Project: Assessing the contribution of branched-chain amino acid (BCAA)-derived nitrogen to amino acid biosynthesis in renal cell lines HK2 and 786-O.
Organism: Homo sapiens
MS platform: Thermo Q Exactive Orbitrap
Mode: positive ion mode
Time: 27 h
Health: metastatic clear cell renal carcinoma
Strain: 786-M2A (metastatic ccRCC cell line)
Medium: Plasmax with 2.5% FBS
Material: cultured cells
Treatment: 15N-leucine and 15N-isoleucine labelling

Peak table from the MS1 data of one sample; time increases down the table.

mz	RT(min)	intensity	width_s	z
244.117	5.79	1.1e5	24	-
356.217	5.81	1.0e6	19	1
261.120	5.81	9.6e5	153	-
126.141	5.81	5.6e5	19	-
126.150	5.81	3.3e5	6	-
444.086	5.81	3.0e5	23	-
118.090	5.81	3.0e5	22	-
118.082	5.81	2.9e5	18	-
212.086	5.81	2.4e5	32	-
118.099	5.81	2.0e5	11	-
268.153	5.81	1.1e5	8	-
117.067	5.81	1.1e5	6	-
224.127	5.81	9.6e4	27	-
170.099	5.83	2.8e5	19	-
127.133	5.83	2.7e5	18	-
155.046	5.83	1.6e5	79	-
306.253	5.83	1.2e5	8	-
212.081	5.83	1.1e5	11	-
288.252	5.86	1.1e6	121	-
88.075	5.86	6.5e5	13	-
191.110	5.86	3.2e5	100	-
454.133	5.86	3.2e5	19	-
79.124	5.86	2.6e5	18	-
306.180	5.86	2.5e5	32	-
193.094	5.86	2.4e5	42	-
260.221	5.86	2.3e5	37	-
174.992	5.86	1.9e5	96	-
342.201	5.86	1.8e5	22	-
298.096	5.86	1.6e5	22	-
412.349	5.86	1.5e5	23	-
240.170	5.86	1.5e5	76	-
112.120	5.86	1.3e5	10	-
176.128	5.86	9.5e4	9	-
448.080	5.86	9.4e4	24	-
317.287	5.86	9.2e4	13	-
260.185	5.86	8.8e4	74	-
313.175	5.88	3.2e5	88	1
232.190	5.88	3.2e5	70	-
103.124	5.88	1.9e5	20	-
212.127	5.88	1.7e5	17	-
193.133	5.88	1.6e5	43	-
251.175	5.88	1.5e5	42	-
264.158	5.88	1.4e5	86	-
126.142	5.90	2.9e5	20	-
126.123	5.90	2.7e5	10	-
126.098	5.90	1.5e5	14	-
302.147	5.90	1.5e5	62	-
166.143	5.90	1.1e5	19	-
98.983	5.92	4.8e5	6	-
452.136	5.92	3.3e5	22	-
214.098	5.92	3.2e5	38	-
289.256	5.92	2.4e5	29	-
213.094	5.92	2.3e5	29	-
138.066	5.92	1.8e5	48	-
395.355	5.92	9.5e4	14	-
126.145	5.92	9.4e4	19	-
82.945	5.92	8.9e4	9	-
196.080	5.94	3.7e5	38	-
228.122	5.94	1.7e5	27	-
245.149	5.94	1.1e5	13	-
337.223	5.94	9.9e4	15	-
527.433	5.94	9.9e4	20	-
175.057	5.96	3.7e5	10	-
212.103	5.96	2.2e5	33	-
80.049	5.96	1.1e5	32	-
496.419	5.98	1.5e5	107	-
262.123	5.98	1.4e5	19	-
188.175	5.98	8.9e4	8	-
116.036	6.00	3.0e5	5	-
250.987	6.00	1.2e5	5	-
383.216	6.00	1.2e5	20	-
212.061	6.00	1.1e5	8	-
141.113	6.03	1.1e6	85	-
160.096	6.03	1.2e5	10	-
95.060	6.03	1.0e5	23	-
292.035	6.05	1.2e5	24	-
84.063	6.07	1.6e5	20	-
498.279	6.07	1.6e5	24	-
136.075	6.09	9.4e5	48	-
355.205	6.09	3.3e5	9	-
223.096	6.09	1.4e5	15	-
116.048	6.11	4.0e5	13	-
114.128	6.11	3.0e5	11	-
147.076	6.11	2.7e5	18	-
152.128	6.11	1.8e5	70	-
445.070	6.11	1.7e5	10	-
100.112	6.13	1.1e6	126	-
442.070	6.13	6.7e5	28	1
192.074	6.13	2.5e5	20	-
237.195	6.13	1.9e5	6	-
446.064	6.13	1.7e5	13	-
204.123	6.15	5.3e5	5	-
135.101	6.19	1.1e6	110	-
333.055	6.19	3.6e5	24	-
139.049	6.19	2.4e5	15	-
116.060	6.21	1.0e6	11	-
244.094	6.21	1.0e6	44	-
444.068	6.21	6.7e5	29	-
272.024	6.21	8.8e4	10	-
116.035	6.23	1.1e6	9	-
